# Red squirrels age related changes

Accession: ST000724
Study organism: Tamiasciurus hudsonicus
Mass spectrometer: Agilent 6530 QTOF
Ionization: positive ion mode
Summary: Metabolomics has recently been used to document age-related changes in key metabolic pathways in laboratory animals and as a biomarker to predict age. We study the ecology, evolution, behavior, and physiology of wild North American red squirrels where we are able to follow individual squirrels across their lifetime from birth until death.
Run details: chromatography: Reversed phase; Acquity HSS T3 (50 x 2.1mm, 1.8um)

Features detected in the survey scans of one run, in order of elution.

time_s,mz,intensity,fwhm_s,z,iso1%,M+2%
706,805.409,3.3e3,5,1,60,16
708,721.125,1.4e4,5,2,47,-
708,577.102,1.4e4,5,1,7,-
708,577.300,1.2e4,5,-,-,-
708,720.876,8.0e3,5,1,43,-
708,169.120,3.2e3,6,-,-,-
708,721.374,1.2e4,5,-,-,-
708,576.900,8.4e3,5,1,19,-
708,577.704,3.9e3,5,-,-,-
709,577.501,7.4e3,5,-,-,-
712,191.085,8.7e3,5,1,16,-
712,213.067,5.3e3,5,-,-,-
712,190.087,4.8e3,6,-,-,-
716,183.100,3.6e3,6,1,14,-
716,449.761,3.8e3,4,2,44,-
717,385.221,8.7e3,4,1,24,-
718,547.253,1.1e4,5,2,58,-
718,370.495,9.8e3,5,3,53,-
718,555.238,6.1e3,5,2,60,-
718,360.509,5.4e3,5,3,65,-
718,550.262,5.1e3,5,2,65,-
718,554.734,4.7e3,4,-,-,-
718,370.160,4.4e3,5,-,-,-
719,310.202,1.4e4,5,1,19,-
720,398.154,1.1e4,5,1,23,9
720,355.128,4.5e3,5,1,22,-
720,333.144,4.4e3,6,-,-,-
721,233.080,6.8e3,5,1,15,-
721,193.087,6.8e3,5,-,-,-
725,167.013,4.7e3,211,1,10,-
725,492.478,3.3e3,4,-,-,-
726,964.476,4.0e3,5,2,107,-
726,650.645,3.8e3,5,3,98,-
729,686.951,1.7e4,5,-,-,-
729,686.751,1.6e4,5,1,14,-
729,687.151,1.2e4,5,-,-,-
729,686.549,8.4e3,6,1,46,-
729,687.351,7.4e3,5,-,-,-
729,572.460,7.3e3,6,3,81,-
729,858.440,5.5e3,5,-,-,-
729,572.791,5.3e3,7,-,-,-
729,572.294,4.9e3,4,3,168,-
729,858.191,4.4e3,5,2,91,-
731,698.785,1.4e4,5,2,66,-
731,709.776,4.4e3,5,2,79,-
731,728.360,5.5e3,5,3,116,-
732,823.215,5.9e3,5,-,-,-
732,823.412,4.6e3,5,-,-,-
732,823.014,4.5e3,5,-,-,-
732,823.617,3.1e3,5,-,-,-
733,619.752,1.3e4,5,2,64,-
733,630.743,4.7e3,5,2,75,-
736,460.781,3.2e3,5,2,73,-
737,191.071,1.4e4,5,1,12,-
737,151.076,7.8e3,12,-,-,-
737,123.508,5.8e3,5,-,-,-
737,144.021,5.5e3,5,-,-,-
737,135.019,3.9e3,5,-,-,-
738,439.137,2.0e4,4,1,24,5
738,114.502,5.6e3,5,-,-,-
738,247.034,4.0e3,5,1,26,-
739,485.280,2.0e4,4,2,56,-
739,765.706,8.9e3,6,3,133,-
739,632.324,4.9e3,5,1,27,-
739,632.924,4.9e3,6,-,-,-
739,790.406,3.6e3,5,2,72,-
739,301.119,1.2e4,7,1,21,4
739,355.129,9.9e3,11,1,27,-
739,632.524,7.6e3,6,1,11,-
739,632.725,7.0e3,6,-,-,-
745,585.271,1.2e4,7,1,40,-
745,347.161,5.5e3,6,-,-,-
747,195.100,8.3e3,5,1,12,-
748,155.107,4.4e3,6,1,14,-
749,774.390,5.9e3,6,-,-,-
749,774.191,4.3e3,7,1,29,-
750,362.118,1.6e4,5,1,23,8
750,774.591,4.6e3,6,-,-,-
750,774.792,3.5e3,5,-,-,-
752,763.768,7.4e3,5,-,-,-
752,764.369,4.4e3,4,-,-,-
752,763.570,3.8e3,4,1,66,-
752,763.968,8.0e3,6,-,-,-
752,764.170,6.6e3,5,-,-,-
754,541.778,3.7e3,6,2,43,-
754,541.526,3.4e3,5,2,100,-
759,447.508,1.8e4,6,-,-,-
759,442.755,1.2e4,6,2,63,-
760,447.258,1.9e4,6,2,52,-
760,448.008,4.5e3,6,-,-,-
760,521.763,3.8e3,5,2,63,-
760,443.005,1.1e4,6,-,-,-
761,649.363,3.5e3,6,-,-,-
761,263.090,3.1e3,4,-,-,-
762,301.104,3.2e3,5,1,13,-
762,487.024,6.6e3,6,2,37,-
762,648.697,5.1e3,6,3,106,-
763,551.618,7.3e3,5,3,105,-
763,486.775,6.5e3,6,2,64,-
766,505.790,6.7e3,5,2,75,-
